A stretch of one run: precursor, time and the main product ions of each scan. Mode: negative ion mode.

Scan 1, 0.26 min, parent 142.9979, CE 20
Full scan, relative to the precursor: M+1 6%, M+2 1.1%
strong (>30%): 117.0307

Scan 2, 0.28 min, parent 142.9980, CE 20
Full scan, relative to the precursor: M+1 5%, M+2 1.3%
strong (>30%): 117.0345

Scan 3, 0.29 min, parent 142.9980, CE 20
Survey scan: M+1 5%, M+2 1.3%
strong (>30%): 117.0317

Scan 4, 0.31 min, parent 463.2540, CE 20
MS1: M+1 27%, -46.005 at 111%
strong (>30%): 157.0666 271.0257 299.9902 300.0201 315.9802 317.0055
medium (5-30%): 151.0004 173.0323 185.0428 227.0812 241.9868 284.0031 286.0434 343.0535

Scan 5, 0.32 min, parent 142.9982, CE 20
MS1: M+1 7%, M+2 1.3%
strong (>30%): 117.0345

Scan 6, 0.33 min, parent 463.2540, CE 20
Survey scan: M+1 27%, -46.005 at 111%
strong (>30%): 115.0050 125.0279 155.0043 163.0147 226.0221 231.0332 271.0213 300.0196 301.0481 302.0338 315.9676
medium (5-30%): 162.0208 243.0275 245.0101

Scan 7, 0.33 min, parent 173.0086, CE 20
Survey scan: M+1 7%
strong (>30%): 129.0283

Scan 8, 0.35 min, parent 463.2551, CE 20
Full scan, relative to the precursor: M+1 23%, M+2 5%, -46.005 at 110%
strong (>30%): 162.0288 198.0993 271.0371 300.0243 301.0275
medium (5-30%): 119.0347 161.0289 211.0761 214.0575 298.9831 299.9904 300.1149 316.0019 450.9955

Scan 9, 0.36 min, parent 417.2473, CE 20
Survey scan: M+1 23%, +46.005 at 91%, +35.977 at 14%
strong (>30%): 101.0251 125.0282 139.0084 145.0246
medium (5-30%): 113.0183 146.0701 247.0249 256.1991 301.0083 348.9892

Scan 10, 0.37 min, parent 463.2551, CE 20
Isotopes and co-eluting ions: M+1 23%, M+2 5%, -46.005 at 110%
strong (>30%): 109.0294 161.0476 204.0794 218.0820 230.9898 232.0044 257.0560 273.0442 299.9991 300.0261 300.9939 315.9940 319.0169 343.0428

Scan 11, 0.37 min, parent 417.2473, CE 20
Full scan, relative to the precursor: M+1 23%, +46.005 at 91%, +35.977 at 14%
strong (>30%): 101.0209 119.0299 272.9192
medium (5-30%): 108.0297 143.0306 155.0847 159.0240 179.0515 184.0546 237.0216 247.0556 285.9806 300.9880 369.9460

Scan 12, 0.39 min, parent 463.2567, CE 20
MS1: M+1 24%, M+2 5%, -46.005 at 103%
strong (>30%): 124.0165 301.0201
medium (5-30%): 115.0177 148.0474 149.0179 150.9987 159.0347 197.0262 230.0602 298.9906 299.9848 313.0644 315.9711

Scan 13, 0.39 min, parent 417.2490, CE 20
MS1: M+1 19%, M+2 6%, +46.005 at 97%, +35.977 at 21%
strong (>30%): 119.0267 161.0476 175.0880
medium (5-30%): 101.0260 137.0255 150.9192 159.0277 303.0362

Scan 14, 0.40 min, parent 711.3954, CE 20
strong (>30%): 503.3309 504.3316
medium (5-30%): 181.1112 207.0561 243.0082 261.1488 317.0405 440.3102 471.3307 485.3243 503.3882 505.3309 650.3919 711.3877

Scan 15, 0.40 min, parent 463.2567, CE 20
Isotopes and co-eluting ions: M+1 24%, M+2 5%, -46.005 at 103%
strong (>30%): 131.0091 161.0307 258.0192 274.0110 286.0462 300.0315 301.0320

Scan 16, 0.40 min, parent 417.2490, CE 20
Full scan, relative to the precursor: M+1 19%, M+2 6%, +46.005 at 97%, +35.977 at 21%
strong (>30%): 112.0144 113.0163 119.0254 265.0055 265.0993 279.1256 300.1204

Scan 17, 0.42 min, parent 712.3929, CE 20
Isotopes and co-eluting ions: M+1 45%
strong (>30%): 453.2298 486.3340 503.3523 665.3896
medium (5-30%): 231.0240 327.0929 431.0765 459.3531 504.3378 506.3652 515.9325 562.2066

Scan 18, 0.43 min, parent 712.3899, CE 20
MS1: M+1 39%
strong (>30%): 485.3270 503.3696 624.7247
medium (5-30%): 167.0316 441.3369 446.9840 488.3516 503.3126 504.3210 505.3525 576.3296

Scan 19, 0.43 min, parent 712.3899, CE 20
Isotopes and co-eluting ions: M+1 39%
strong (>30%): 488.3518 489.3539 492.1668 503.3060 504.3293 505.3478
medium (5-30%): 455.3204 503.3459

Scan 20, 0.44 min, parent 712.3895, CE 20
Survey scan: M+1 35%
strong (>30%): 284.0981 409.3118 503.3459 504.3480 529.2969 614.2783

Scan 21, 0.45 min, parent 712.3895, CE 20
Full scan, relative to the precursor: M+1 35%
strong (>30%): 175.0381 188.9527 347.0504 442.3405 489.3275 503.3335

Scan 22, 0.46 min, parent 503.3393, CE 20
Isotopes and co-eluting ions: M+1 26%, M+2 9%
strong (>30%): 409.3087 423.2868 454.2872 485.3307 486.3415
medium (5-30%): 370.2272 371.9095 401.2669 403.3092 406.2859 421.3094 443.3115 453.2939 455.3313

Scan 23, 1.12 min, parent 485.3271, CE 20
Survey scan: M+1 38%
strong (>30%): 467.3169 485.3314
medium (5-30%): 423.3167 437.3082 468.3214 469.3338
weak (<5%): 378.2880 393.3219 394.3181 405.3148 421.3205 422.3047 423.2866 425.3105

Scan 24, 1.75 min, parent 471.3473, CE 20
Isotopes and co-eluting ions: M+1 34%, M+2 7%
strong (>30%): 471.3486
weak (<5%): 471.2734 471.4639

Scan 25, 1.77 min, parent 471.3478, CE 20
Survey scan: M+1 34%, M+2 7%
strong (>30%): 471.3472
weak (<5%): 393.3085

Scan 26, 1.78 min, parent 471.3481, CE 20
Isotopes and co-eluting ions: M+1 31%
strong (>30%): 471.3489
weak (<5%): 393.3232

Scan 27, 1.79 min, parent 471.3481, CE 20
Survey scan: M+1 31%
strong (>30%): 471.3481
weak (<5%): 423.3213

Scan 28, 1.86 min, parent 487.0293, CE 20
strong (>30%): 304.0256 469.0288 471.2547 485.2853
medium (5-30%): 194.9907 203.0220 220.0300 242.8602 269.0474 271.8683 286.8956 306.0133 469.2502 470.2698

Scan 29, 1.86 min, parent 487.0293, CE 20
strong (>30%): 178.9958 415.1858 471.2605 485.2770
medium (5-30%): 286.0109 306.9108 444.8990 454.2108 456.2301 469.2826 470.2425 470.2709 471.2829 472.2757

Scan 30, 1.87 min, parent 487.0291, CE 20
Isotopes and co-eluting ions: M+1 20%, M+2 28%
strong (>30%): 145.0129 284.0191 316.7018 470.2480 485.2859
medium (5-30%): 280.1349 316.0657 329.0013 354.9171 413.1787 422.3281

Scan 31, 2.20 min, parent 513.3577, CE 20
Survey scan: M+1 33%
strong (>30%): 513.3630
medium (5-30%): 495.3172 495.3503 496.3542
weak (<5%): 135.8952 195.8745 391.3259 436.2928 450.3549 451.3560 453.3499 494.5900 497.3593

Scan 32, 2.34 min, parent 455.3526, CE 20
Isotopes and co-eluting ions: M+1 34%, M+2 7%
strong (>30%): 455.3521
weak (<5%): 407.3279

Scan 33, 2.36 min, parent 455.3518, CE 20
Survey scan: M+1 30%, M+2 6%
strong (>30%): 455.3526
weak (<5%): 407.3289

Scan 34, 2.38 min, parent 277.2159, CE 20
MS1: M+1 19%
strong (>30%): 191.1037

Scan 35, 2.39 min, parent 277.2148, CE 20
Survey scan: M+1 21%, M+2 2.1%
strong (>30%): 219.8619 236.0655 241.1997

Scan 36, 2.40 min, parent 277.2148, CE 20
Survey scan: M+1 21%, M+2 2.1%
strong (>30%): 275.2059 277.2114

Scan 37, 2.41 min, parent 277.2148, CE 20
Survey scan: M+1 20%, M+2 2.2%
strong (>30%): 119.0165 277.2187

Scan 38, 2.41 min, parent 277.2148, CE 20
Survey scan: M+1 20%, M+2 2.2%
strong (>30%): 134.8749 205.8480 228.0478 277.2116

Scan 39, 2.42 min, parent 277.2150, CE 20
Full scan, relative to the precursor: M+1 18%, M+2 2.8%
strong (>30%): 243.8383 255.8909

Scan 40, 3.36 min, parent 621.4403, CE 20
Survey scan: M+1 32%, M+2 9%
strong (>30%): 166.4040

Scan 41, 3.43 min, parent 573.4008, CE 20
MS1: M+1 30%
strong (>30%): 573.4421

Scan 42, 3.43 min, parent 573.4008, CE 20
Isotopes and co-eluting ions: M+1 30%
strong (>30%): 179.0441
medium (5-30%): 101.0195

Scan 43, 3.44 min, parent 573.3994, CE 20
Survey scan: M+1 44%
strong (>30%): 149.5777 470.1092

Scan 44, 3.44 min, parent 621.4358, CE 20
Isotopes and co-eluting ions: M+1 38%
strong (>30%): 155.4090

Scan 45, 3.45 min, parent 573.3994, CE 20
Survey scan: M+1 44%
strong (>30%): 178.8416

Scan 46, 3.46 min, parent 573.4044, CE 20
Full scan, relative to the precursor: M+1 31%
strong (>30%): 116.9237

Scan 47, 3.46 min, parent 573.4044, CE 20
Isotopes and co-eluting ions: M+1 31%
strong (>30%): 110.6691 241.3886

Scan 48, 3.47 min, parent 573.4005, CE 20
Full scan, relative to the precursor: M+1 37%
strong (>30%): 163.0551

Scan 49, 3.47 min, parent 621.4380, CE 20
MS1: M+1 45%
strong (>30%): 180.8457

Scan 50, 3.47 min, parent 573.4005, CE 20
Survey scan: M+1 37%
strong (>30%): 125.0332
medium (5-30%): 199.1710

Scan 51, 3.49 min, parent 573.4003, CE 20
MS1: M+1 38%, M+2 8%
strong (>30%): 161.2091 319.3183 321.0423

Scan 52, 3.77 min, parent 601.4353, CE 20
strong (>30%): 519.4518

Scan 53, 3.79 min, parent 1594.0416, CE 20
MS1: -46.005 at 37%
strong (>30%): 819.5264 820.5247
medium (5-30%): 115.0565 277.2153 513.3030 773.5258 773.5636 774.5343 1246.0701 1468.9434 1530.0422
weak (<5%): 745.4645 819.7371 1434.2438

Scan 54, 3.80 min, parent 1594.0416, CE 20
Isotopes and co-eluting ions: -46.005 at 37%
strong (>30%): 819.5188 820.5322
medium (5-30%): 277.2218 278.2133 513.3127 773.5178 805.1304 819.6881 1010.7516
weak (<5%): 821.7669 1549.0591

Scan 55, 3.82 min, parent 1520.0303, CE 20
strong (>30%): 745.5035
medium (5-30%): 746.5137
weak (<5%): 255.2373 279.2346 738.5036 745.3860 745.5720 747.5152

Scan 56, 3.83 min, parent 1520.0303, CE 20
strong (>30%): 745.4996 746.5029
medium (5-30%): 745.5734
weak (<5%): 255.2301 279.2343 355.9800 484.6117 738.5126 743.4826 747.4765 751.0440

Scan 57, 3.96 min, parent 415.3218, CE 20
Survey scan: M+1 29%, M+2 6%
strong (>30%): 145.0298 415.3192
medium (5-30%): 117.0359 118.0429 119.0494 146.0329 163.0424
weak (<5%): 117.0822 120.0564 121.0329 146.0451 147.0385 162.0295 163.0302

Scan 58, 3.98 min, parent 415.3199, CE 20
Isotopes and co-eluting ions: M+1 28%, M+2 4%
strong (>30%): 145.0287 415.3191
medium (5-30%): 117.0387 118.0438 119.0498 163.0461
weak (<5%): 117.0283 121.0534 132.0551 137.0020 145.0672 145.1606 146.0376 162.0282

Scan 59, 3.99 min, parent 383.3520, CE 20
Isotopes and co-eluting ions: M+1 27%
strong (>30%): 337.3447 383.3565
medium (5-30%): 335.3285 337.3694 338.3537
weak (<5%): 333.3149 334.3118 339.3695

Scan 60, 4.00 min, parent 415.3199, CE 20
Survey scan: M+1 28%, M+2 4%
strong (>30%): 415.3253
medium (5-30%): 117.0332 118.0426 119.0491 145.0318 163.0422
weak (<5%): 120.0564 146.0273 146.0365 147.0473 282.2608

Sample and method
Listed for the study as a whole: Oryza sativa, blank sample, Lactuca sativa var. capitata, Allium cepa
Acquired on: Waters Xevo G2 Q-Tof
Sample: tissue: calyx; organism: Fragaria x ananassa
Data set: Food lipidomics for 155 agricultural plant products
